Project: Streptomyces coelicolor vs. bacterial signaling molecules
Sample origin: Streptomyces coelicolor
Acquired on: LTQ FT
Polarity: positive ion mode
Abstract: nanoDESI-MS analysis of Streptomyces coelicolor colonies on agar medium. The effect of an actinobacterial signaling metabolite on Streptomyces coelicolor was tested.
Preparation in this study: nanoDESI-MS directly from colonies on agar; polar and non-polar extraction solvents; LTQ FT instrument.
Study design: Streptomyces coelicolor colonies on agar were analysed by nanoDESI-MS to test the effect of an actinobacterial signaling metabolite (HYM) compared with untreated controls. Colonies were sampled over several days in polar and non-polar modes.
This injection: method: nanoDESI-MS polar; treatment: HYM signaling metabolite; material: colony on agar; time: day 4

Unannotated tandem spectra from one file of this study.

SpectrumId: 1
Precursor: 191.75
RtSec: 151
Mz: [173.86, 122.73, 172.94, 174.85, 61.85, 149.85, 117.97, 161.91, 62.73, 144.88, 123.80, 127.96, 179.04, 182.94]
intensity: [100, 77, 55, 19, 8, 7, 4, 3, 2, 2, 2, 1, 1, 1]

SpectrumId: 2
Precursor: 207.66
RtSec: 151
Mz: [189.87, 139.89, 122.75, 189.07, 190.87, 120.83, 161.97, 162.74, 144.03, 130.86, 146.86, 129.92, 132.83, 178.98, 198.69, 149.07, 135.01, 179.89, 200.11, 198.08, 136.92, 196.38, 195.49, 78.78, 75.86, 166.16, 172.00, 187.09]
intensity: [100, 97, 80, 27, 22, 10, 6, 5, 4, 4, 3, 3, 3, 3, 3, 3, 2, 2, 2, 2, 2, 2, 2, 2, 2, 2, 2, 2]

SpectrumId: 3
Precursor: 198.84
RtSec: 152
Mz: [153.98, 179.91, 162.84, 180.95, 154.99, 144.92, 94.95, 170.03, 137.86, 182.05, 59.85]
intensity: [100, 75, 17, 13, 10, 2, 2, 2, 2, 1, 1]

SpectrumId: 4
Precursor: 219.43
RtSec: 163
Mz: [176.00, 116.91, 200.98, 89.86, 201.94, 119.00, 175.01, 199.89, 132.89, 117.94, 172.98, 158.88, 83.90, 160.94, 177.10, 202.88, 135.99, 190.07, 73.94, 196.11, 130.01, 101.42, 102.19, 168.38, 161.91, 84.83, 191.99, 178.34]
intensity: [100, 75, 59, 38, 34, 34, 29, 25, 25, 24, 22, 14, 12, 12, 10, 9, 7, 7, 6, 6, 5, 5, 5, 5, 4, 4, 4, 4]

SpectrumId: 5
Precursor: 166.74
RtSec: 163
Mz: [119.96, 74.78, 148.88, 73.84, 147.90, 120.87, 125.78, 130.86, 149.87, 75.81, 101.94, 55.79, 99.84, 139.09]
intensity: [100, 98, 77, 22, 16, 11, 10, 8, 4, 3, 3, 3, 2, 1]

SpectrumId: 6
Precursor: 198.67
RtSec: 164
Mz: [153.97, 179.95, 162.86, 180.98, 154.99, 94.83, 137.91, 170.01, 144.82, 182.08]
intensity: [100, 58, 14, 11, 8, 2, 2, 2, 2, 1]

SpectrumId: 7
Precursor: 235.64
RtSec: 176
Mz: [117.94, 165.95, 207.08, 161.96, 109.92, 148.86, 217.04, 131.96, 189.97, 191.88, 137.90, 118.93, 218.02, 208.04, 166.98, 69.87, 176.89, 191.01, 162.95]
intensity: [100, 21, 14, 12, 10, 10, 6, 5, 4, 3, 3, 3, 2, 2, 2, 2, 1, 1, 1]

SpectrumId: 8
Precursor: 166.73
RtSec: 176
Mz: [119.93, 74.82, 148.86, 73.84, 147.83, 125.75, 120.93, 130.84, 149.89, 75.91, 55.87, 99.84, 101.92, 143.89]
intensity: [100, 93, 76, 22, 14, 9, 8, 6, 5, 3, 3, 2, 2, 1]

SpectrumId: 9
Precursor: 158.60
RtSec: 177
Mz: [113.90, 111.94, 90.76, 73.87, 114.90, 101.96, 112.91, 98.79, 131.85, 140.90, 72.79, 103.06, 139.92, 69.84, 115.85, 129.86]
intensity: [100, 20, 19, 14, 8, 8, 6, 5, 5, 4, 2, 2, 2, 2, 2, 1]

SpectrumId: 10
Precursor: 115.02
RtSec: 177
Mz: [69.85, 73.84, 98.88, 96.90, 58.85, 98.15, 99.85, 87.05, 75.93]
intensity: [100, 24, 23, 13, 9, 6, 5, 3, 2]

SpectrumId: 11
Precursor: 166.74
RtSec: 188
Mz: [119.89, 74.83, 148.86, 73.82, 147.83, 125.74, 120.92, 130.87, 149.90, 75.91, 55.81, 101.90, 143.70, 99.94, 138.85]
intensity: [100, 90, 67, 22, 16, 11, 8, 7, 4, 3, 2, 2, 2, 1, 1]

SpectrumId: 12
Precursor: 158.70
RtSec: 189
Mz: [113.88, 90.77, 111.91, 73.91, 114.85, 101.89, 98.72, 112.94, 131.98, 140.96, 102.97, 72.72, 115.93, 69.86, 130.00, 139.90, 99.78, 56.78]
intensity: [100, 26, 21, 14, 9, 9, 6, 4, 4, 3, 3, 3, 2, 2, 1, 1, 1, 1]

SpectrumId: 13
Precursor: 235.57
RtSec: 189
Mz: [117.94, 165.92, 207.08, 162.04, 148.87, 109.95, 131.93, 216.94, 191.97, 189.91, 137.89, 118.94, 218.00, 166.90, 208.05, 69.99, 176.89, 132.83, 163.03, 190.95]
intensity: [100, 18, 12, 10, 9, 9, 7, 6, 4, 4, 2, 2, 2, 2, 1, 1, 1, 1, 1, 1]

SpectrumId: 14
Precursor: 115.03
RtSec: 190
Mz: [96.86, 97.86, 85.84, 95.92, 86.96, 69.81, 71.99, 72.93, 83.95, 81.05, 67.82]
intensity: [100, 91, 86, 42, 40, 24, 22, 7, 2, 2, 1]

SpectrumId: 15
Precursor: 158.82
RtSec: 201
Mz: [113.84, 111.91, 73.89, 90.74, 114.89, 101.93, 112.97, 98.80, 140.93, 131.85, 69.95, 72.76, 102.98, 115.96, 139.99, 106.77, 99.87]
intensity: [100, 20, 14, 13, 9, 6, 6, 5, 5, 4, 3, 3, 2, 2, 1, 1, 1]

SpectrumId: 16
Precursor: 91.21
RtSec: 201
Mz: [71.93, 72.93, 61.91, 62.98, 87.89, 89.27]
intensity: [100, 18, 12, 6, 6, 1]

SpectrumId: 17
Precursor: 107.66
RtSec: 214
Mz: [78.95, 88.89, 60.88, 59.91, 95.70, 86.50, 94.87, 91.03, 104.92, 65.81, 79.91, 58.96, 61.96]
intensity: [100, 95, 58, 41, 39, 26, 16, 15, 15, 10, 4, 3, 3]

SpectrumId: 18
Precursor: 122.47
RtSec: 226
Mz: [104.95, 103.97, 95.04, 80.87, 113.36, 113.98, 109.78, 81.72, 107.92, 101.76, 120.45, 99.95, 66.83, 78.98, 83.97, 69.91, 73.94, 56.93, 122.56, 72.72, 91.09, 84.84, 106.95, 99.42, 54.92, 93.11, 110.49, 106.01]
intensity: [100, 68, 56, 51, 43, 34, 27, 19, 13, 13, 12, 12, 11, 10, 9, 8, 8, 8, 7, 7, 7, 7, 6, 6, 5, 5, 5, 4]

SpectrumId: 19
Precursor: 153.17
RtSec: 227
Mz: [110.81, 134.90, 133.95, 109.85, 128.78, 111.87, 129.73, 124.95, 140.16, 135.84, 105.97, 123.94, 108.83, 106.88, 122.93, 93.00, 142.97, 69.96, 94.92, 127.87, 107.91, 141.00, 137.01, 144.01, 96.94, 84.01, 82.98, 120.87]
intensity: [100, 70, 56, 34, 34, 33, 16, 16, 15, 9, 9, 9, 9, 7, 6, 6, 5, 4, 4, 4, 4, 4, 4, 4, 4, 3, 3, 3]

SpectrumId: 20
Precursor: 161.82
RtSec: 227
Mz: [143.90, 142.94, 114.90, 132.87, 59.82, 102.90, 89.82, 129.97, 83.89, 98.00, 115.94, 101.92, 118.89, 133.99, 144.92, 104.93, 117.86, 101.00, 119.93, 116.89, 126.01, 151.56, 84.93, 90.84, 93.00, 149.39, 60.89, 138.04]
intensity: [100, 74, 38, 38, 34, 31, 26, 20, 15, 11, 10, 10, 6, 5, 5, 4, 4, 3, 2, 2, 2, 2, 2, 2, 1, 1, 1, 1]

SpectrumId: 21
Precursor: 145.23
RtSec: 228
Mz: [127.96, 97.89, 126.89, 125.86, 101.84, 96.86, 85.93, 103.87, 83.96, 115.82, 100.82, 87.94, 98.89, 121.80, 122.47, 84.91, 116.93, 117.99, 135.19, 57.90, 59.93, 99.96, 113.93, 73.88, 102.83, 133.37, 88.96, 132.37]
intensity: [100, 90, 36, 20, 20, 16, 12, 12, 11, 9, 9, 9, 7, 6, 5, 5, 4, 4, 4, 4, 4, 3, 3, 3, 2, 2, 2, 2]

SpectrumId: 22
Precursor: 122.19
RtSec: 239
Mz: [102.92, 92.97, 80.99, 94.82, 103.96, 104.94, 94.00, 79.90, 58.81, 106.93, 112.31, 73.69, 74.93, 101.94, 57.04, 105.74, 78.91, 113.23, 67.19, 72.89, 100.00, 88.99, 57.95, 81.86, 60.50, 95.36, 91.96]
intensity: [100, 67, 50, 39, 34, 29, 25, 18, 17, 15, 11, 10, 10, 10, 9, 8, 7, 7, 6, 6, 4, 4, 3, 2, 2, 2, 2]

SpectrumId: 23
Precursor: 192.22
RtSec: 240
Mz: [173.89, 172.97, 122.77, 174.85, 61.84, 183.06, 149.86, 124.80, 117.93, 62.78, 161.99, 179.50, 118.90, 163.96, 162.75, 145.01]
intensity: [100, 45, 40, 21, 6, 5, 4, 4, 3, 3, 2, 1, 1, 1, 1, 1]

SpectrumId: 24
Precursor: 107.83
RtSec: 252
Mz: [78.94, 88.83, 60.74, 59.91, 95.38, 92.92, 90.93, 86.32, 63.84, 89.96, 104.05, 95.93, 79.87, 80.89, 97.03, 78.05]
intensity: [100, 80, 38, 33, 18, 17, 15, 10, 9, 8, 6, 6, 5, 5, 2, 1]

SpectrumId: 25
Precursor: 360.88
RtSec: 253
Mz: [324.93, 213.90, 343.05, 245.07, 162.88, 342.12, 326.02, 351.12, 246.15, 155.96, 300.81, 180.78, 217.04, 271.01, 344.20, 292.06, 325.47, 144.98, 269.96, 204.04, 288.98, 140.01, 315.00, 229.03, 351.94, 197.93, 263.13, 244.09]
intensity: [100, 32, 20, 20, 7, 6, 6, 5, 4, 4, 4, 4, 3, 3, 3, 3, 3, 3, 2, 2, 2, 2, 2, 2, 2, 2, 2, 2]

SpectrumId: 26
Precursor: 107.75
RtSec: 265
Mz: [88.91, 78.79, 60.89, 90.93, 79.91, 60.06, 95.34, 108.01, 61.93, 93.15, 59.48, 104.35, 95.89]
intensity: [100, 97, 76, 39, 17, 15, 14, 11, 10, 9, 9, 8, 5]

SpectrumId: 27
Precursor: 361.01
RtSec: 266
Mz: [324.93, 213.88, 342.99, 245.00, 326.00, 162.92, 156.02, 342.17, 291.82, 300.81, 180.88, 217.09, 197.96, 243.96, 245.96, 180.06, 343.86, 270.90, 314.76, 288.73, 228.96, 212.88, 201.57, 144.85, 140.00, 322.70, 338.15, 323.85]
intensity: [100, 20, 15, 12, 7, 6, 5, 5, 3, 3, 3, 2, 2, 2, 2, 2, 2, 2, 1, 1, 1, 1, 1, 1, 1, 1, 1, 1]

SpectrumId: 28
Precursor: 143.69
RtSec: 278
Mz: [96.87, 100.92, 124.87, 97.86, 134.52, 131.28, 101.85, 122.35, 125.82, 119.94]
intensity: [100, 27, 12, 7, 7, 6, 4, 3, 3, 1]

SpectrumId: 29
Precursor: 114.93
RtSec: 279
Mz: [69.87, 95.88, 96.91, 85.88, 78.87, 86.90, 68.85, 102.31, 67.80, 83.84, 71.82, 70.91, 98.00, 79.93, 103.19, 84.88, 72.75, 80.94]
intensity: [100, 67, 58, 42, 37, 14, 12, 5, 5, 5, 4, 4, 3, 2, 2, 2, 1, 1]

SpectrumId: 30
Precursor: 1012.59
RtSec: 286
Mz: [995.98, 995.01, 966.55, 993.65, 992.63, 968.41, 948.01, 822.08, 989.05, 952.54, 977.09, 965.87, 991.53, 945.81, 841.01, 876.10, 969.32, 931.65, 965.08, 943.73, 944.46, 883.46, 953.36, 982.70, 980.82, 927.81, 955.18, 994.32]
intensity: [100, 95, 72, 72, 52, 40, 36, 36, 34, 32, 31, 31, 30, 27, 27, 24, 23, 23, 22, 21, 20, 19, 19, 19, 18, 18, 17, 17]

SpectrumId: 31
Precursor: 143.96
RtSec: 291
Mz: [96.85, 131.22, 100.86, 122.42, 124.88, 134.46, 97.88, 131.86, 133.90, 125.88, 101.86, 122.99, 135.07, 83.88, 119.83, 132.37]
intensity: [100, 40, 27, 18, 16, 15, 11, 7, 6, 5, 5, 3, 3, 2, 2, 2]

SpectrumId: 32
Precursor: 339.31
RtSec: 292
Mz: [321.23, 303.28, 322.29, 304.27, 240.17, 254.22, 268.20, 226.22, 212.16, 198.13, 184.12, 282.21, 149.04, 170.06, 163.05, 156.06, 191.12, 192.01, 177.12, 135.05, 128.10, 141.99, 153.05, 110.94, 123.08, 125.00, 320.15, 114.07]
intensity: [100, 50, 25, 14, 7, 6, 6, 6, 6, 5, 5, 4, 4, 4, 3, 3, 3, 3, 3, 3, 3, 3, 2, 2, 2, 2, 2, 2]

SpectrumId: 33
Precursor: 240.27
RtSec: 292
Mz: [223.16, 205.24, 142.03, 148.76, 184.20, 139.09, 155.89, 153.13, 222.56, 92.99, 212.68, 108.86, 221.12, 156.54, 125.06, 114.12, 193.15, 121.03, 170.01, 206.17, 82.89, 122.72, 96.85, 163.09, 165.14]
intensity: [100, 55, 17, 9, 7, 6, 6, 6, 5, 5, 4, 3, 3, 3, 3, 2, 2, 2, 2, 2, 2, 2, 1, 1, 1]

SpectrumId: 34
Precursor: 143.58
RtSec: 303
Mz: [96.93, 131.29, 100.87, 122.41, 124.90, 134.46, 133.90, 97.97, 125.92, 101.92, 131.90, 119.76, 83.82, 106.92, 82.84, 84.90, 88.08, 115.99, 134.98]
intensity: [100, 39, 23, 19, 17, 12, 11, 9, 7, 5, 2, 2, 1, 1, 1, 1, 1, 1, 1]

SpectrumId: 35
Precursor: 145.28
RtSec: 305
Mz: [127.94, 97.89, 126.88, 125.88, 85.92, 103.80, 83.87, 98.90, 116.94, 96.84, 101.87, 87.91, 121.86, 84.82, 129.00, 101.00, 115.87, 132.30, 133.00, 122.52, 59.92, 105.05, 135.33, 99.98, 73.93, 117.98, 114.02, 113.18]
intensity: [100, 43, 33, 16, 15, 13, 10, 9, 9, 8, 8, 7, 7, 5, 4, 4, 4, 3, 3, 3, 3, 2, 2, 2, 2, 2, 2, 1]

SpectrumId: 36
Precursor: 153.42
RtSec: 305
Mz: [134.95, 124.89, 143.70, 122.95, 111.92, 108.99, 111.07, 136.02, 94.93, 134.06, 109.90, 123.84, 144.45, 126.04, 80.87, 69.96, 129.87, 81.96, 96.93, 93.80, 107.05, 95.99, 93.01, 140.92, 132.72, 142.99, 107.99, 141.84]
intensity: [100, 52, 47, 32, 32, 30, 29, 28, 26, 23, 20, 14, 12, 12, 11, 11, 10, 10, 10, 8, 7, 7, 6, 5, 5, 5, 4, 4]

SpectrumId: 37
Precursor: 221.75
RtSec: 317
Mz: [103.88, 203.02, 175.01, 203.94, 177.00, 209.81, 200.46, 163.00, 176.10, 117.89, 90.81, 178.06, 193.00, 116.83, 205.13, 133.96, 198.12, 178.90, 211.98, 160.95, 91.93, 201.22, 132.92, 192.06, 183.43, 148.95, 207.21, 161.86]
intensity: [100, 64, 18, 17, 17, 13, 7, 6, 6, 6, 5, 5, 5, 5, 4, 3, 3, 3, 3, 3, 3, 3, 2, 2, 2, 2, 2, 1]

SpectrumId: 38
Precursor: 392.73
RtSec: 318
Mz: [377.19, 295.15, 252.07, 174.96, 378.23, 253.05, 238.05, 230.11, 239.05, 375.22, 360.23, 160.96, 320.17, 245.92, 296.19, 292.10, 281.12, 306.15, 294.18, 280.14, 334.23, 278.10, 376.19, 293.15, 374.10, 348.24, 321.20, 226.04]
intensity: [100, 46, 40, 29, 24, 23, 21, 19, 17, 16, 14, 11, 10, 10, 9, 9, 9, 8, 8, 8, 8, 8, 7, 7, 7, 6, 6, 6]

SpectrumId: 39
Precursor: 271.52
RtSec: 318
Mz: [224.94, 253.08, 254.06, 211.01, 252.13, 203.01, 238.98, 255.09, 212.10, 257.06, 228.10, 213.05, 210.09, 201.07, 158.04, 240.93, 229.05]
intensity: [100, 28, 11, 10, 8, 6, 5, 4, 3, 2, 2, 2, 2, 1, 1, 1, 1]

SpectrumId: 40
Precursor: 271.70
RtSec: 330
Mz: [224.92, 253.11, 254.09, 211.01, 202.99, 255.03, 238.98, 212.03, 257.08, 212.99, 229.10, 228.06, 225.99, 155.95, 210.07, 213.98, 201.05, 237.13]
intensity: [100, 19, 12, 6, 5, 4, 4, 3, 2, 2, 1, 1, 1, 1, 1, 1, 1, 1]

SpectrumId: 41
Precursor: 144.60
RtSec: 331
Mz: [97.86, 131.69, 125.87, 127.93, 122.83, 126.89, 134.90, 101.90, 83.96, 96.85, 116.88, 87.94, 115.97, 98.88, 84.78, 103.82, 100.99, 57.81, 99.90, 59.83, 123.48, 112.96, 121.86, 132.38, 113.86, 85.97, 133.84, 102.97]
intensity: [100, 48, 46, 40, 26, 22, 22, 17, 15, 14, 13, 9, 9, 8, 8, 7, 7, 6, 5, 5, 4, 4, 4, 4, 4, 4, 3, 3]

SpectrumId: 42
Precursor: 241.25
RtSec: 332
Mz: [223.16, 222.07, 169.04, 129.01, 195.15, 197.10, 194.11, 138.03, 108.06, 211.95, 197.96, 95.98, 213.06, 138.90, 231.80, 164.05, 83.21, 179.93, 114.79, 114.19, 214.14, 141.93, 134.09, 100.18, 112.21, 181.09, 85.10, 208.23]
intensity: [100, 75, 45, 9, 8, 7, 6, 4, 4, 3, 3, 3, 3, 2, 2, 2, 2, 2, 2, 2, 2, 2, 2, 1, 1, 1, 1, 1]

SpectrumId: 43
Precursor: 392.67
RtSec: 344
Mz: [377.27, 295.06, 252.04, 174.97, 378.23, 238.05, 253.09, 375.26, 230.17, 239.05, 360.19, 245.91, 281.10, 306.15, 320.18, 161.00, 296.11, 376.34, 278.11, 280.16, 292.19, 294.12, 226.10, 361.27, 309.16, 334.24, 308.12, 348.21]
intensity: [100, 45, 44, 28, 25, 23, 23, 20, 19, 17, 15, 14, 12, 11, 11, 10, 8, 8, 8, 8, 8, 7, 7, 7, 6, 6, 6, 6]

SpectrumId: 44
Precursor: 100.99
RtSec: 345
Mz: [89.44, 82.85, 71.95, 85.05, 88.70, 55.88, 95.56, 80.39, 65.83, 92.41, 70.83, 58.60, 56.98, 94.78, 81.95, 83.82, 98.59, 69.82, 72.55]
intensity: [100, 99, 26, 18, 18, 14, 11, 10, 9, 8, 8, 8, 7, 6, 5, 5, 3, 2, 2]

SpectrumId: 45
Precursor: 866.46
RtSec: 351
Mz: [848.15, 685.12, 719.03, 847.14, 849.14, 818.91, 701.12, 792.49, 686.13, 718.17, 822.33, 798.05, 780.59, 781.14, 819.95, 782.13, 836.16, 744.97, 805.75, 842.25, 675.96, 660.98, 757.02, 746.95, 821.03, 719.88, 793.10, 820.49]
intensity: [100, 93, 52, 46, 40, 35, 31, 30, 29, 25, 24, 22, 22, 19, 18, 16, 16, 15, 15, 14, 13, 13, 12, 12, 12, 11, 11, 11]

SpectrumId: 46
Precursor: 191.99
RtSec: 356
Mz: [173.93, 122.78, 172.99, 174.91, 183.02, 162.03, 149.78, 117.98, 61.82, 62.73, 179.68, 183.60, 123.84, 127.85, 145.04, 163.96, 149.02, 160.85, 146.06, 181.91, 119.07, 170.95, 147.38]
intensity: [100, 56, 50, 21, 15, 10, 9, 6, 5, 3, 2, 2, 2, 2, 2, 2, 1, 1, 1, 1, 1, 1, 1]

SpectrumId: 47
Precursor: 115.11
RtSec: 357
Mz: [69.82, 85.82, 96.89, 95.88, 78.83, 86.91, 68.83, 71.94, 67.74, 98.01, 102.23, 70.80, 83.94, 93.33]
intensity: [100, 50, 48, 45, 29, 15, 6, 4, 3, 3, 3, 2, 2, 1]

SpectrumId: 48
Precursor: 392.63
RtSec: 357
Mz: [377.24, 295.16, 252.10, 378.24, 174.98, 253.05, 230.11, 238.04, 239.04, 360.24, 375.28, 294.16, 160.93, 320.14, 306.22, 245.91, 296.14, 376.35, 281.12, 292.13, 280.10, 348.20, 334.20, 278.16, 321.14, 374.14, 226.04, 335.28]
intensity: [100, 51, 41, 33, 29, 24, 23, 23, 19, 18, 17, 13, 13, 12, 12, 11, 11, 10, 10, 9, 9, 8, 8, 8, 8, 7, 7, 6]

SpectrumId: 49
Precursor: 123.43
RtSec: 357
Mz: [104.82, 113.30, 81.79, 111.42, 94.92, 80.84, 99.67, 102.44, 105.84, 70.07, 110.62, 113.91, 79.88, 96.00, 114.43, 101.77, 73.95, 111.95, 119.87, 56.94, 54.91, 100.41, 119.29, 82.81, 106.48, 107.01, 92.03, 98.05]
intensity: [100, 100, 85, 69, 64, 37, 36, 30, 28, 26, 23, 21, 21, 20, 18, 15, 15, 14, 9, 7, 7, 7, 7, 5, 5, 5, 3, 2]

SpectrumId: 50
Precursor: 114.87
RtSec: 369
Mz: [85.86, 95.87, 78.82, 96.84, 69.80, 68.84, 67.84, 86.89, 83.78, 71.00, 71.93, 102.24, 97.83, 84.83, 93.25, 103.91]
intensity: [100, 93, 56, 55, 40, 16, 11, 7, 5, 4, 4, 3, 3, 2, 2, 1]

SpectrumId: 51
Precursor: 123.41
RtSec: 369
Mz: [81.81, 80.88, 104.85, 94.91, 113.34, 99.76, 105.83, 114.21, 101.86, 69.96, 111.35, 110.61, 102.48, 111.90, 73.99, 66.79, 103.05, 91.92, 79.92, 78.92, 96.99, 96.13, 103.95, 56.78, 107.07, 117.95, 100.98, 82.89]
intensity: [100, 97, 90, 87, 85, 73, 49, 48, 43, 40, 39, 32, 31, 29, 28, 23, 16, 16, 15, 12, 12, 12, 11, 10, 9, 9, 9, 8]
